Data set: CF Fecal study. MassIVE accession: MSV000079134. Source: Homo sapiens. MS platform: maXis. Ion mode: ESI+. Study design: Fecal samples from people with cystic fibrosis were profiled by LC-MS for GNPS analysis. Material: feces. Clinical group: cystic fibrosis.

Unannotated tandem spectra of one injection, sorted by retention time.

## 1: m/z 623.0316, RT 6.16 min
188.1066:15 191.9556:11 206.9734:18 229.1340:15 229.9502:12 245.9340:12 248.9188:12 264.2664:11 269.9368:41 282.2793:100 285.9529:13 289.9440:18 290.9291:12 300.2889:36 327.9614:12 331.9517:31 333.9464:12 351.9604:12 371.9686:11 373.9624:21 391.9738:20 393.9706:40 397.3098:11 413.9760:39 415.9709:38 435.9753:14 455.9859:65 457.9822:19 475.9898:40 477.9868:44 478.9864:16 540.0043:80 541.0084:16 558.0114:35 559.0327:12 623.0317:80

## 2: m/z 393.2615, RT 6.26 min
110.0712:34 111.0728:3 156.0765:23 157.0812:2 209.0798:2 229.1691:3 349.2994:3 356.2847:4 391.2464:4 393.2616:100

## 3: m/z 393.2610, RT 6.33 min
110.0721:12 111.0763:2 149.0223:3 156.0767:9 157.0765:4 353.1719:3 354.1711:2 391.2480:3 393.2617:100

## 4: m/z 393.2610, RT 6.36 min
156.0752:7 353.1664:5 391.2396:5 393.2592:100

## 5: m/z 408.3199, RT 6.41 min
109.0751:27 109.1008:16 126.1016:11 133.1028:9 153.0643:11 169.1088:7 170.0929:16 357.2789:10 408.3216:100

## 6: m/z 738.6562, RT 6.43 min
266.2821:5 284.2940:31 285.2976:11 302.3052:100 303.3083:21 304.3100:4 738.6608:4

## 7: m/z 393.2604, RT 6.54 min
157.0845:7 329.1752:7 391.2450:100 393.2601:78

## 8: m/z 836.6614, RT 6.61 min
296.2957:3 329.0489:2 582.8553:24 583.8568:9 681.7587:3 724.7463:8 836.6600:100

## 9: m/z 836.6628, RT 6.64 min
279.2881:3 296.2940:3 297.2951:2 314.3011:4 327.3360:3 521.1646:2 582.8509:30 583.8615:6 681.7606:5 724.7333:5 803.0024:3 836.6610:100

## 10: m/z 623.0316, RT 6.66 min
155.0099:12 204.9697:9 206.9698:10 211.0362:11 247.9323:15 248.9805:13 269.9353:15 271.9299:10 288.9297:15 289.9407:13 290.9291:22 291.0031:11 292.9246:12 311.9540:13 331.9551:16 351.9581:10 353.9568:15 373.9681:11 393.9709:42 395.9668:10 411.9797:16 413.9761:26 415.9735:30 455.9885:27 457.9799:11 475.9923:37 476.9988:11 477.9922:32 478.9854:14 494.0037:11 520.0026:17 540.0021:100 541.0209:11 558.0159:27 621.4252:14 623.0312:75

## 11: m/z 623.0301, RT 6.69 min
144.0026:10 155.0062:10 211.0373:10 247.9348:28 248.9186:11 250.9122:10 267.9388:19 269.9378:22 274.9295:10 287.9445:13 288.9300:17 289.9465:14 290.9241:22 291.9396:11 327.3326:12 331.9555:38 332.9440:16 333.9471:18 351.9571:17 352.9423:12 393.9685:51 411.9839:10 413.9774:30 415.9709:30 416.9547:13 455.9850:23 456.9854:10 457.9796:10 475.9942:28 477.9882:26 495.9857:16 540.0071:75 541.0117:14 558.0174:40 603.0225:11 623.0297:100

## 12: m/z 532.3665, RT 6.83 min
95.0863:6 110.0715:3 126.0529:3 135.1152:5 137.1281:6 155.0799:8 186.0783:5 199.0560:3 200.0817:5 201.0694:25 202.0713:6 213.1199:10 226.1304:5 243.0883:5 259.1146:4 260.1154:7 530.3784:3 532.3665:100

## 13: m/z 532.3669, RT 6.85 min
115.0889:4 149.0774:5 155.0803:19 156.0450:5 199.0542:3 201.0694:36 202.0695:4 203.0659:4 213.1181:11 226.1281:4 243.0926:4 260.1187:7 328.1191:3 350.2141:4 532.3669:100

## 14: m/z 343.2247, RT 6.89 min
109.1027:3 119.0864:3 130.0623:4 135.1146:3 279.2320:9 296.1383:3 311.2536:4 324.3246:5 341.3524:92 343.2245:100

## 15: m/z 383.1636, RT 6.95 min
135.1137:8 147.9913:6 149.0032:6 157.0082:12 186.0447:6 199.0490:7 202.0390:6 204.0414:7 210.0737:6 212.0287:9 213.0709:6 227.0468:6 229.0289:7 230.0348:8 231.0424:4 251.0853:6 321.1617:8 347.1459:5 365.1532:44 367.1512:13 383.1633:100

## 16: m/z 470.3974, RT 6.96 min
150.1301:7 382.3486:19 383.3479:16 468.3874:5 470.3981:100

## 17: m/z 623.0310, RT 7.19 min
125.9930:9 165.0898:37 168.0042:8 204.9787:8 245.9350:14 248.9777:8 254.9193:9 267.9364:10 269.9365:11 287.9421:10 289.9446:11 291.9372:11 309.9520:10 311.9482:7 331.9529:11 333.9571:10 334.9266:8 351.9604:14 353.9589:9 371.9706:14 373.9722:8 393.9692:41 395.9666:11 411.9870:9 413.9799:27 415.9703:12 427.3600:13 455.9855:19 457.9868:8 475.9921:25 477.9870:34 540.0038:63 541.0068:11 558.0140:29 621.4270:10 623.0323:100

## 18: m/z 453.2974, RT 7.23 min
130.0663:15 137.0948:4 143.0723:4 156.0822:6 296.3102:5 366.3119:14 367.3167:7 368.3212:6 453.2954:100

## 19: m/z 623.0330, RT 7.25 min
133.0827:13 177.1076:11 229.9193:10 245.9385:12 247.9334:10 248.9821:16 267.9411:11 269.9312:17 289.9427:19 290.0009:9 291.9414:10 311.9533:12 329.9572:18 331.9497:34 334.9306:10 351.9565:18 353.9655:10 371.9649:10 391.8536:13 393.9699:44 394.9643:9 395.9767:11 413.9770:30 414.9743:15 415.9755:13 434.9596:12 455.9834:25 457.9759:11 475.9927:54 477.0042:14 477.9896:54 496.0090:13 540.0045:94 541.0045:18 558.0162:32 623.0316:100

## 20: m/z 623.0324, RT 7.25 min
125.9921:10 165.0909:19 168.0005:11 186.9618:16 243.9392:11 248.9800:9 274.9295:12 287.9442:16 289.9405:21 290.0202:10 290.9266:24 291.9388:12 329.9590:11 331.9562:19 351.2491:16 351.9596:25 352.9430:16 373.9636:21 374.0343:9 391.9758:13 393.9713:47 395.9674:12 413.9797:25 415.9711:35 455.9827:30 457.9816:12 475.9947:33 477.9892:52 478.9689:10 494.0002:11 495.9945:10 540.0068:87 541.0101:13 558.0155:24 602.0174:12 623.0298:100

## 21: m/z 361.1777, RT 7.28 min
173.0382:10 201.0722:8 203.0635:8 215.0857:7 295.1504:16 297.1635:34 298.1689:7 299.1674:16 315.1759:18 317.1757:7 318.1756:8 323.1465:6 325.1587:12 327.1575:15 341.1544:7 342.1588:5 343.1602:21 344.1556:12 359.2007:7 361.1786:100

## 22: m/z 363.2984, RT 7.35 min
175.0312:3 201.0738:5 297.1593:11 299.1660:4 301.1835:4 325.1563:5 336.8123:3 343.1694:9 345.1668:7 361.1788:22 363.2977:100

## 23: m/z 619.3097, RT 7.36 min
124.0892:8 125.9895:6 164.9606:6 165.0893:24 166.0832:10 179.0532:7 206.9706:8 213.1447:8 248.9123:8 267.9346:6 269.9372:10 287.9501:12 310.3124:10 331.9525:16 333.9479:8 351.2419:6 351.9600:16 353.9588:8 354.9461:9 373.9662:7 393.9710:27 395.9666:11 411.9920:8 413.9775:23 415.9721:17 445.3679:9 455.9855:14 475.9888:28 477.9868:30 478.9847:7 499.3582:14 500.3572:7 540.0039:47 541.0045:8 558.0170:39 619.3113:100

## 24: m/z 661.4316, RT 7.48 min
111.0709:5 133.0414:6 133.0837:5 177.1128:7 221.1367:10 224.0976:7 227.0955:8 229.1540:100 230.1557:21 249.0515:4 258.0848:7 267.0580:7 279.2311:11 325.1602:6 343.1632:18 344.1653:8 345.1570:13 346.1604:7 347.1575:5 361.1744:39 362.1727:11 363.1728:15 364.1670:10 364.2798:7 365.1639:7 365.2118:7 366.1671:6 389.1816:19 390.1895:5 659.4072:5 661.4327:22

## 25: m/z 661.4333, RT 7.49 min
149.0191:8 229.1553:100 230.1604:30 231.1604:10 242.2800:7 306.2779:7 343.1649:10 361.1728:7 363.1648:7 365.1312:6 365.1648:6 389.1817:14 593.3739:7 661.4363:14

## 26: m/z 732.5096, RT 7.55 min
103.0387:19 109.1050:9 133.0841:20 147.0673:9 263.2319:7 335.1636:5 353.1756:8 355.1777:7 357.2768:11 358.2820:6 359.2933:11 399.3302:7 715.4780:6 730.4323:6 732.5091:100

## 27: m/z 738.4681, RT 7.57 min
177.1114:11 343.1582:19 345.1612:26 358.2747:14 361.1756:31 363.1598:28 442.2922:11 679.4570:17 735.5127:15 738.4670:100

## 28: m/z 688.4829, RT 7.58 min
103.0394:37 117.0924:7 131.0702:12 133.0858:10 177.1115:6 235.1151:9 249.1772:4 287.2564:10 353.2169:4 361.1691:4 370.0779:6 411.2065:4 671.4607:12 672.4592:9 686.4121:5 686.5199:5 688.4823:100

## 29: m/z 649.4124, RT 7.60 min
102.0683:3 103.0398:3 136.0816:2 155.0135:2 177.1125:3 349.2343:6 350.2292:2 353.1868:2 591.4069:13 592.4080:3 593.4225:2 645.4417:2 646.4592:3 647.4613:3 649.4116:100

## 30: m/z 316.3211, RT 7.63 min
121.0991:7 314.3110:4 316.3202:100
